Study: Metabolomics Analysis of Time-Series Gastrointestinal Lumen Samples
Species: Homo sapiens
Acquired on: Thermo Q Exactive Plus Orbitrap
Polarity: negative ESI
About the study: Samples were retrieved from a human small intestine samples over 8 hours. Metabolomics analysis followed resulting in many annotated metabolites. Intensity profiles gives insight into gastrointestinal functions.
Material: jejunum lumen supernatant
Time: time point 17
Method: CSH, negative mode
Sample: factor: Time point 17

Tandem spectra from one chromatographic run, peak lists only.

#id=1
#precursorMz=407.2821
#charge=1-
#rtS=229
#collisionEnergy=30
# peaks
(311.294,100)
(304.199,26)
(292.328,8)
(243.035,6)
(241.301,7)
(224.036,7)

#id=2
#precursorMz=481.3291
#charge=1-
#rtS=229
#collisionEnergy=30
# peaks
(391.233,100)
(152.400,22)
(141.724,23)
(135.609,22)
(71.578,21)

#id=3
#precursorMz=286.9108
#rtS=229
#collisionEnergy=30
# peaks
(232.924,100)
(214.913,6)
(201.446,2)
(154.946,1)
(146.376,1)
(106.659,1)
(97.261,1)

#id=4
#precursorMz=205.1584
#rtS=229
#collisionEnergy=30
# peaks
(205.158,100)
(201.111,2)
(160.949,2)
(107.088,2)

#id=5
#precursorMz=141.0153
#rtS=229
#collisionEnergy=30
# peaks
(113.179,97)
(112.164,91)
(97.484,97)
(84.915,100)
(73.465,85)
(72.516,89)

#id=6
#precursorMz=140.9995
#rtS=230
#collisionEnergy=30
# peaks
(99.811,100)
(78.841,84)

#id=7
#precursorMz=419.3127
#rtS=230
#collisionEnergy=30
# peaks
(419.313,26)
(380.194,2)
(358.891,9)
(337.310,100)
(337.263,3)
(329.090,2)
(297.237,2)
(294.898,4)
(276.889,3)
(254.905,8)
(203.049,3)

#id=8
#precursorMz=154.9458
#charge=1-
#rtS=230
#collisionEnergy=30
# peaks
(154.946,100)
(108.008,1)
(72.991,1)

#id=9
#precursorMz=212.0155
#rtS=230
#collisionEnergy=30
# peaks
(156.011,24)
(148.112,100)
(146.096,45)
(141.000,37)
(136.042,22)
(134.026,5)
(92.049,30)

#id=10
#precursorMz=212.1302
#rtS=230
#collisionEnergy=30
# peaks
(156.011,22)
(148.112,100)
(146.096,49)
(141.000,33)
(136.042,25)
(92.049,29)

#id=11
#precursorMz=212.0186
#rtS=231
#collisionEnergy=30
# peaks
(156.011,21)
(148.112,100)
(146.096,47)
(141.000,31)
(136.042,22)
(134.026,5)
(92.049,28)

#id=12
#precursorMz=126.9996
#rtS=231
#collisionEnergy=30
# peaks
(108.298,89)
(80.919,91)
(76.546,80)
(70.294,100)

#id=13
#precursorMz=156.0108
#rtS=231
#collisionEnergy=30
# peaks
(156.011,100)
(139.874,1)
(120.910,1)
(101.950,1)
(92.049,49)
(79.979,3)
(78.972,2)

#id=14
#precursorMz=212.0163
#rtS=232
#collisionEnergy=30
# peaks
(156.011,23)
(148.112,100)
(146.096,54)
(141.000,35)
(136.042,26)
(134.026,7)
(92.049,33)

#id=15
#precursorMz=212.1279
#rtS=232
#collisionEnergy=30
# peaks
(156.011,22)
(148.112,100)
(146.096,52)
(141.000,36)
(136.042,24)
(134.027,6)
(92.049,32)

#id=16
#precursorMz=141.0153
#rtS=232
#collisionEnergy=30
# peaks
(125.716,99)
(117.919,100)

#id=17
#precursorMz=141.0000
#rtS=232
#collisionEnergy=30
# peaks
(133.966,100)
(128.029,73)
(122.921,80)
(120.069,73)
(115.031,68)
(105.135,79)
(103.018,77)
(102.992,77)
(98.954,77)
(91.954,80)
(89.866,89)
(73.000,75)
(72.901,72)
(71.975,84)

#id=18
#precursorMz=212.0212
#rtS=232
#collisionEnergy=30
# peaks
(212.025,10)
(156.011,20)
(148.112,100)
(146.096,50)
(141.000,37)
(136.042,21)
(134.026,6)
(92.049,32)

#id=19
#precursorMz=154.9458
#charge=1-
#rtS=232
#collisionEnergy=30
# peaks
(154.946,100)
(131.839,1)
(72.991,2)

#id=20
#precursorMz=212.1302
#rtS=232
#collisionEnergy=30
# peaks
(156.011,22)
(148.112,100)
(146.096,55)
(141.000,35)
(136.042,25)
(92.049,35)

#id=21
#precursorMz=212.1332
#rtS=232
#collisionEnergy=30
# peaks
(156.011,22)
(148.112,100)
(146.096,50)
(141.000,33)
(136.042,25)
(134.027,5)
(92.049,30)

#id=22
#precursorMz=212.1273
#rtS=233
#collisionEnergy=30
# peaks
(156.011,25)
(148.112,100)
(146.096,49)
(141.000,36)
(136.042,24)
(134.026,5)
(92.049,32)

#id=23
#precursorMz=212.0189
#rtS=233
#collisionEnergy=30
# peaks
(156.011,22)
(148.112,100)
(146.096,48)
(141.000,35)
(136.042,22)
(134.026,5)
(92.049,32)

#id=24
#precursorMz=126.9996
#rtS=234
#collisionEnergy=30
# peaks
(124.080,68)
(118.983,78)
(116.042,72)
(103.092,75)
(85.972,100)
(82.093,88)
(76.092,80)

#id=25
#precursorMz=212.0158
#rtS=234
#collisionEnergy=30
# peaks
(156.011,21)
(148.112,100)
(146.096,49)
(141.000,33)
(136.042,24)
(134.027,6)
(92.049,31)

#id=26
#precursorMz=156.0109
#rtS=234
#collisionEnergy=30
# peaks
(156.011,100)
(92.049,44)
(79.980,4)
(78.972,2)

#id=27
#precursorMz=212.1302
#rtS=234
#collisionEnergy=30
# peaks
(212.134,7)
(156.011,22)
(148.112,100)
(146.096,50)
(141.000,33)
(136.042,25)
(134.026,6)
(92.049,31)

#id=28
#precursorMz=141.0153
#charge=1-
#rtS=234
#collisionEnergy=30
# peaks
(130.150,92)
(124.809,95)
(78.599,100)
(77.398,96)
(75.947,97)

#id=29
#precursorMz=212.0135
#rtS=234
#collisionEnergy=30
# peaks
(156.011,22)
(148.112,100)
(146.096,47)
(141.000,34)
(136.042,20)
(134.027,6)
(92.049,35)

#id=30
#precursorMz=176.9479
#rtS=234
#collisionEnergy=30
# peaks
(176.948,18)
(158.938,8)
(156.941,100)
(94.979,8)

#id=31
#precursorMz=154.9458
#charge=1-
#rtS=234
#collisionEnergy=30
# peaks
(154.946,100)
(100.140,1)
(82.879,1)
(72.991,3)

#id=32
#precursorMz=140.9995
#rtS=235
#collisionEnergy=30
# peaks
(136.962,100)
(116.658,86)
(71.994,85)

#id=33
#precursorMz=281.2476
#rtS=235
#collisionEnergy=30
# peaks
(281.247,100)

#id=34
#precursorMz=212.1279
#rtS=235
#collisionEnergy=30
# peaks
(156.011,21)
(148.112,100)
(146.096,48)
(141.000,34)
(136.042,22)
(134.026,6)
(92.049,31)

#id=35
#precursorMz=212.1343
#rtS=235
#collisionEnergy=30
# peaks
(156.011,20)
(148.112,100)
(146.096,43)
(141.000,32)
(136.042,24)
(134.027,5)
(92.049,27)

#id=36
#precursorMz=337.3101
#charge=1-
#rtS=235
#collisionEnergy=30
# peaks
(337.310,100)
(254.906,3)

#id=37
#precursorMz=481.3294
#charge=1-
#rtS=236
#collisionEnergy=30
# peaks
(391.234,100)
(258.711,61)
(180.404,52)
(168.918,64)
(90.238,49)
(87.202,61)

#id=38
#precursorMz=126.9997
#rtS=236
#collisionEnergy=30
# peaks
(121.725,100)
(121.028,100)
(94.337,91)

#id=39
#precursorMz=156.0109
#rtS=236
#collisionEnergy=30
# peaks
(156.011,100)
(92.049,46)
(79.980,2)
(78.972,1)

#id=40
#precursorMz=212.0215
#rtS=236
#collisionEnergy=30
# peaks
(156.011,23)
(148.112,100)
(146.096,41)
(141.000,34)
(136.042,20)
(92.049,33)

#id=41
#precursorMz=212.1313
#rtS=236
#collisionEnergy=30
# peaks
(156.011,21)
(148.112,100)
(146.096,49)
(141.000,35)
(136.042,27)
(134.026,6)
(92.049,32)

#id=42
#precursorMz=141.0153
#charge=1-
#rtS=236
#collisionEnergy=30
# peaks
(109.923,100)
(80.823,92)
(72.728,96)

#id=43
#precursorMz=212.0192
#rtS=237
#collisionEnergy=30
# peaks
(156.011,21)
(148.112,100)
(146.096,46)
(141.000,33)
(136.042,24)
(92.049,33)

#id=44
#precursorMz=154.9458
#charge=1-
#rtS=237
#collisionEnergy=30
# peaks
(154.946,100)
(124.130,1)
(72.991,3)

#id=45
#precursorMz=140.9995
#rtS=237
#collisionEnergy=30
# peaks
(128.175,92)
(91.779,97)
(81.705,100)

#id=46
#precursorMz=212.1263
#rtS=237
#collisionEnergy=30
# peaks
(156.011,22)
(148.112,100)
(146.096,49)
(141.000,32)
(136.042,22)
(134.026,6)
(92.049,30)

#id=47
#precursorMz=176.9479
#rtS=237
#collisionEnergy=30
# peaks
(176.948,16)
(174.952,2)
(158.937,10)
(156.942,100)
(142.165,1)
(94.979,12)
(76.969,2)

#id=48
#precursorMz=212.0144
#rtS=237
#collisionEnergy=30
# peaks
(156.011,21)
(148.112,100)
(146.096,46)
(141.000,32)
(136.042,23)
(134.027,7)
(92.049,31)

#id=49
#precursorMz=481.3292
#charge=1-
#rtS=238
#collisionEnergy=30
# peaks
(427.939,64)
(391.233,100)
(188.242,67)
(112.554,54)
(77.148,52)

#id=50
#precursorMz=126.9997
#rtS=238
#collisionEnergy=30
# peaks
(117.566,75)
(99.709,100)
(88.777,78)

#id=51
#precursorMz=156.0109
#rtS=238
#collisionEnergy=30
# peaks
(156.011,100)
(92.049,45)
(79.979,2)
(78.972,2)

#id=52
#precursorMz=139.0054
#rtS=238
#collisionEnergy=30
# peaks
(139.006,17)
(117.951,3)
(96.958,100)

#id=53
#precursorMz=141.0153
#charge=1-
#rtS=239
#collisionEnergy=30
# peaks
(106.019,100)
(73.070,88)

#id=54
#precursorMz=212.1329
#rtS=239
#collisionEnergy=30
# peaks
(156.011,22)
(148.112,100)
(146.096,46)
(141.000,36)
(136.042,24)
(134.027,5)
(92.049,33)

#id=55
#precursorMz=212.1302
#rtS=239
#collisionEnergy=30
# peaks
(156.011,23)
(148.112,100)
(146.096,50)
(141.000,36)
(136.042,24)
(92.049,36)

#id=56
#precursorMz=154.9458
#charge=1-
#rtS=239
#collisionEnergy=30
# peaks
(154.946,100)
(98.858,1)
(72.992,2)

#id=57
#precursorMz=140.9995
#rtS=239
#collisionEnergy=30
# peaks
(135.098,87)
(129.166,94)
(127.788,94)
(117.299,100)

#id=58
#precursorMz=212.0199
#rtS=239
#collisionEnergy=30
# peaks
(156.011,21)
(148.112,100)
(146.096,51)
(141.000,35)
(136.042,24)
(134.027,7)
(92.049,34)

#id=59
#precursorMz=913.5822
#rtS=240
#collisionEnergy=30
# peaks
(913.584,100)
(837.896,5)
(611.985,6)
(605.387,11)
(414.773,5)
(407.141,5)
(277.180,7)
(257.153,37)
(248.005,5)
(219.841,5)
(203.043,7)
(99.855,5)

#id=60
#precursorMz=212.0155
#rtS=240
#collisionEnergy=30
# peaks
(156.011,22)
(148.112,100)
(146.096,47)
(141.000,34)
(136.042,23)
(134.027,5)
(92.049,32)

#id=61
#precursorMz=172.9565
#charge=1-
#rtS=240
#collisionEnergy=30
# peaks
(172.956,20)
(154.946,100)
(154.916,1)
(76.968,2)

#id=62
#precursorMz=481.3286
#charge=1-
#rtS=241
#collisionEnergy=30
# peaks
(391.232,100)
(234.671,24)
(103.059,22)

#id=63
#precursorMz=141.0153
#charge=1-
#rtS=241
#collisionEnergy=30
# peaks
(141.018,95)
(98.923,97)
(96.820,96)
(89.893,80)
(77.733,100)

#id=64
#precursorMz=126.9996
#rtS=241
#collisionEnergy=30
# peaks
(84.145,92)
(71.040,100)

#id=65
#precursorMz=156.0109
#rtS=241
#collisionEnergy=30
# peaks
(156.011,100)
(122.966,1)
(111.034,1)
(92.049,48)
(86.968,1)
(79.980,3)
(78.972,1)

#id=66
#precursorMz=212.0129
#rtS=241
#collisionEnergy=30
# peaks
(156.011,19)
(148.112,100)
(146.096,45)
(141.000,36)
(136.042,25)
(134.027,6)
(92.049,31)

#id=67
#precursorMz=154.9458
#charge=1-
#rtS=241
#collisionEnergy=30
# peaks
(154.946,100)
(139.020,1)
(122.838,1)
(76.969,1)
(72.991,2)

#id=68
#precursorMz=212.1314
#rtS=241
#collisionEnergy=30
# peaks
(156.011,21)
(148.112,100)
(146.096,52)
(141.000,33)
(136.042,23)
(134.027,5)
(92.049,28)

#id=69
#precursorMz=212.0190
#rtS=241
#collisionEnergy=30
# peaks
(156.011,21)
(148.112,100)
(146.096,48)
(141.000,32)
(136.042,22)
(134.026,5)
(92.049,32)

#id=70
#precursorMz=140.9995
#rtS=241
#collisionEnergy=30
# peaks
(130.629,89)
(109.995,92)
(109.517,88)
(103.744,100)
(85.137,91)
(78.572,94)

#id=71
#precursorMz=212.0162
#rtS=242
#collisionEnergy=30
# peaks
(156.011,22)
(148.112,100)
(146.096,51)
(141.000,31)
(136.042,25)
(134.027,6)
(93.033,5)
(92.049,35)

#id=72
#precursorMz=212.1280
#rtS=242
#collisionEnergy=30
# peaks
(156.011,19)
(148.112,100)
(146.096,50)
(141.000,33)
(136.042,23)
(134.027,5)
(92.049,32)

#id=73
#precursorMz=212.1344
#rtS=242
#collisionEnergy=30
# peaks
(156.011,23)
(148.112,100)
(146.096,50)
(141.000,36)
(136.042,26)
(134.027,5)
(92.049,31)

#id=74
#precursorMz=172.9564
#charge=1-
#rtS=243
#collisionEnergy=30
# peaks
(172.956,20)
(154.946,100)
(154.915,1)
(76.968,2)

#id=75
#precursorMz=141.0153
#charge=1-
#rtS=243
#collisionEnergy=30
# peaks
(141.018,77)
(129.155,100)

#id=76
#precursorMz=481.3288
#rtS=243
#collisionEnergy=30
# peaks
(391.233,100)
(201.096,63)
(142.411,49)
(72.551,46)

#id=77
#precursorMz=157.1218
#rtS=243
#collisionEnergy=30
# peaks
(157.122,100)
(113.925,64)
(98.938,15)
(96.974,4)
(93.053,6)
(75.007,11)

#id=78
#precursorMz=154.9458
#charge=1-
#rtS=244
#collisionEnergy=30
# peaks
(154.946,100)
(82.046,1)
(72.991,3)

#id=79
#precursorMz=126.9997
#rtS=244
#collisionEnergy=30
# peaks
(111.368,95)
(107.906,100)

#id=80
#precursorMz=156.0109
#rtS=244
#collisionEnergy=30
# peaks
(156.011,100)
(92.049,44)
(79.999,1)
(79.979,3)
(78.972,2)

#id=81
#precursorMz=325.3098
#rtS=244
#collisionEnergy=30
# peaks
(325.310,100)
(81.325,1)

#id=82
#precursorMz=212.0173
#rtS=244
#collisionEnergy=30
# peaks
(156.011,21)
(148.112,100)
(146.096,49)
(141.000,37)
(136.042,21)
(134.026,6)
(92.049,30)

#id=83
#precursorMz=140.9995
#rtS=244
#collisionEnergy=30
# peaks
(125.564,88)
(106.034,93)
(96.897,100)
(89.208,94)
(86.065,95)

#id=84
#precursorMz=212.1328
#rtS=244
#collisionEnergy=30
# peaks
(156.011,21)
(148.112,100)
(146.096,45)
(141.000,33)
(136.042,24)
(134.026,6)
(92.049,29)

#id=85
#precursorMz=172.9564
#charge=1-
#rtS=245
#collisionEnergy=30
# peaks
(172.956,20)
(154.946,100)
(154.915,1)
(76.968,2)

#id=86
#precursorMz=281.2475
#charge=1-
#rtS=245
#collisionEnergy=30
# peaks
(281.247,100)
(202.645,1)

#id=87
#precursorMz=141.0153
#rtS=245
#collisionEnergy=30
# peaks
(87.740,100)
(73.681,94)

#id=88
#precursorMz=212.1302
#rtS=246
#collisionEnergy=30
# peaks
(156.011,24)
(148.112,100)
(146.096,47)
(141.000,32)
(136.042,21)
(92.049,30)

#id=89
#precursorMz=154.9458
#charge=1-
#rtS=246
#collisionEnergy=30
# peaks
(154.946,100)
(76.969,1)
(72.991,3)

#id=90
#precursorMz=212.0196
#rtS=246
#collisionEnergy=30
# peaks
(156.011,23)
(148.112,100)
(146.096,53)
(141.000,31)
(136.042,25)
(134.027,7)
(92.049,31)

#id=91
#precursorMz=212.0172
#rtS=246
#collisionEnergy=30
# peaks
(156.011,21)
(148.112,100)
(146.096,46)
(141.000,30)
(136.042,23)
(134.026,6)
(92.049,35)
